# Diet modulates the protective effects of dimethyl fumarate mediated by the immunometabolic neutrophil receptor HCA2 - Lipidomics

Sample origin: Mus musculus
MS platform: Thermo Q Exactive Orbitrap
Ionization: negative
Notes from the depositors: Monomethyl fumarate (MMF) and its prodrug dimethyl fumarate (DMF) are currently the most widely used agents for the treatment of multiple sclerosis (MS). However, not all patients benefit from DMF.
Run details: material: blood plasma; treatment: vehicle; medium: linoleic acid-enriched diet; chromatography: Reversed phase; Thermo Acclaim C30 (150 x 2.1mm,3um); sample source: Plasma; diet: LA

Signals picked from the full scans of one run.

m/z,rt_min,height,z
1128.606,4.27,4.3e4,-
645.133,4.27,3.9e4,-
583.259,4.30,8.9e5,1
605.241,4.30,2.9e5,1
627.223,4.30,1.5e5,1
859.541,4.30,1.4e5,1
649.205,4.30,1.1e5,1
494.328,4.30,7.2e4,1
697.481,4.30,6.8e4,-
299.260,4.30,5.8e4,-
673.229,4.30,5.1e4,-
1286.690,4.30,4.8e4,1
637.459,4.30,4.8e4,1
492.348,4.30,4.0e4,-
403.266,4.33,1.0e5,1
329.250,4.33,6.1e4,-
724.486,4.36,5.7e5,1
792.474,4.36,6.3e4,1
1312.707,4.36,5.9e4,1
491.324,4.36,5.0e4,1
535.349,4.36,4.7e4,1
997.611,4.36,4.7e4,2
494.364,4.38,5.1e5,1
554.385,4.38,4.2e5,1
481.301,4.38,4.2e5,1
650.368,4.38,2.0e5,1
718.356,4.38,1.4e5,1
297.281,4.38,1.1e5,1
786.344,4.38,1.1e5,1
584.386,4.38,9.6e4,-
810.526,4.38,8.0e4,1
922.320,4.38,6.3e4,1
854.332,4.38,6.1e4,-
532.304,4.38,4.9e4,1
990.307,4.38,4.3e4,1
626.407,4.38,3.9e4,1
464.316,4.42,6.5e5,1
463.291,4.42,5.0e5,1
981.135,4.42,1.7e5,1
646.412,4.42,9.4e4,1
586.390,4.42,6.7e4,1
485.071,4.42,6.3e4,-
397.334,4.42,6.2e4,1
971.105,4.42,5.5e4,1
622.373,4.42,4.2e4,-
520.379,4.42,3.9e4,1
367.287,4.44,6.3e4,-
524.338,4.44,4.9e4,-
974.569,4.44,4.9e4,-
419.317,4.44,4.6e4,-
466.333,4.48,2.8e5,1
281.286,4.48,5.5e4,1
681.488,4.48,5.0e4,1
621.464,4.48,4.8e4,1
651.343,4.48,4.8e4,1
349.274,4.48,4.1e4,-
722.466,4.51,1.9e5,1
776.518,4.51,1.5e5,1
1283.648,4.51,1.4e5,1
662.443,4.51,5.6e4,1
444.318,4.51,4.8e4,1
794.532,4.51,3.9e4,1
727.447,4.54,4.2e4,1
648.473,4.56,8.6e5,1
501.316,4.56,7.3e5,1
694.478,4.56,3.8e5,1
684.450,4.56,1.5e5,1
738.505,4.56,9.1e4,1
1478.792,4.56,7.3e4,1
762.466,4.56,6.9e4,1
569.304,4.56,5.1e4,1
619.449,4.56,4.8e4,1
711.468,4.56,3.9e4,-
452.280,4.58,7.1e4,1
670.450,4.58,7.0e4,1
679.471,4.58,5.5e4,-
423.329,4.60,1.3e5,1
1267.648,4.60,6.2e4,1
1332.733,4.64,2.4e5,1
463.290,4.66,4.1e5,1
929.583,4.66,1.9e5,1
478.295,4.66,1.2e5,1
435.349,4.66,6.9e4,-
485.339,4.66,6.2e4,1
632.926,4.66,6.0e4,-
564.938,4.66,5.7e4,-
703.508,4.66,5.1e4,-
496.950,4.66,4.3e4,-
413.365,4.69,6.9e5,1
967.575,4.69,4.7e5,1
293.176,4.69,2.9e5,1
994.594,4.69,2.5e5,1
632.476,4.69,2.4e5,1
678.482,4.69,2.2e5,-
323.221,4.69,1.8e5,-
665.358,4.69,1.6e5,1
977.604,4.69,1.6e5,1
1165.688,4.69,1.5e5,1
255.234,4.69,1.2e5,-
656.888,4.69,1.0e5,-
475.329,4.69,1.0e5,1
547.959,4.69,9.8e4,1
696.462,4.69,9.7e4,1
709.435,4.69,9.0e4,1
802.532,4.69,8.5e4,1
615.946,4.69,8.4e4,-
340.212,4.69,8.4e4,-
683.934,4.69,7.6e4,-
799.135,4.69,6.5e4,-
701.429,4.69,6.4e4,-
445.333,4.69,6.1e4,1
1226.785,4.69,6.0e4,-
459.197,4.69,5.6e4,-
527.184,4.69,5.6e4,-
670.903,4.69,5.3e4,-
751.922,4.69,5.1e4,-
362.167,4.69,4.9e4,-
531.278,4.69,4.8e4,-
510.883,4.69,4.6e4,-
917.582,4.69,4.5e4,1
578.870,4.69,4.3e4,-
481.333,4.69,4.2e4,-
499.402,4.69,4.1e4,-
646.858,4.69,4.0e4,-
724.876,4.69,3.9e4,-
355.159,4.74,5.3e5,1
520.911,4.74,2.7e5,1
315.042,4.74,2.6e5,1
588.899,4.74,2.3e5,1
477.306,4.74,1.4e5,1
423.350,4.74,1.2e5,-
602.915,4.74,1.0e5,-
534.927,4.74,9.0e4,-
1317.682,4.74,8.5e4,1
452.924,4.74,7.8e4,-
687.340,4.74,7.0e4,1
457.084,4.74,5.3e4,1
481.352,4.74,5.1e4,-
656.402,4.74,3.9e4,-
1249.694,4.77,3.4e5,1
1203.691,4.77,1.6e5,1
515.331,4.77,1.3e5,1
692.434,4.77,9.7e4,1
311.169,4.77,7.5e4,-
411.207,4.77,7.0e4,-
469.331,4.77,6.3e4,-
825.151,4.77,5.7e4,-
473.364,4.77,5.3e4,1
1385.668,4.77,5.0e4,1
621.187,4.77,4.3e4,-
505.336,4.77,3.9e4,-
553.200,4.77,3.9e4,-
708.490,4.80,6.5e5,1
459.327,4.80,5.0e5,1
281.249,4.80,3.7e5,1
381.175,4.80,3.1e5,1
361.164,4.80,2.8e5,-
349.237,4.80,2.3e5,1
441.089,4.80,1.6e5,1
1265.634,4.80,1.4e5,1
585.488,4.80,1.4e5,1
366.227,4.80,1.2e5,1
868.346,4.80,1.1e5,1
718.448,4.80,9.8e4,1
378.154,4.80,8.6e4,-
936.334,4.80,8.5e4,1
1330.715,4.80,7.6e4,1
689.175,4.80,7.6e4,-
947.593,4.80,7.3e4,1
485.212,4.80,7.2e4,-
757.163,4.80,6.1e4,-
690.399,4.80,5.9e4,-
776.478,4.80,5.0e4,-
789.452,4.80,4.9e4,-
663.474,4.84,9.6e5,1
603.452,4.84,9.1e5,1
622.410,4.84,3.3e5,1
562.389,4.84,3.0e5,1
664.383,4.84,2.0e5,1
870.400,4.84,1.6e5,1
732.370,4.84,1.6e5,1
731.462,4.84,1.5e5,1
938.388,4.84,1.4e5,1
800.358,4.84,1.2e5,1
1006.375,4.84,9.9e4,1
799.448,4.84,9.9e4,1
662.424,4.84,9.1e4,-
867.437,4.84,8.8e4,1
935.425,4.84,8.6e4,1
311.296,4.84,7.6e4,-
1074.362,4.84,6.7e4,1
1004.321,4.84,6.6e4,1
680.458,4.84,6.6e4,1
1003.413,4.84,5.2e4,1
734.425,4.86,2.6e5,1
1233.695,4.86,1.9e5,1
802.412,4.86,1.7e5,1
1041.635,4.86,8.9e4,1
710.463,4.86,5.3e4,-
393.263,4.86,5.2e4,-
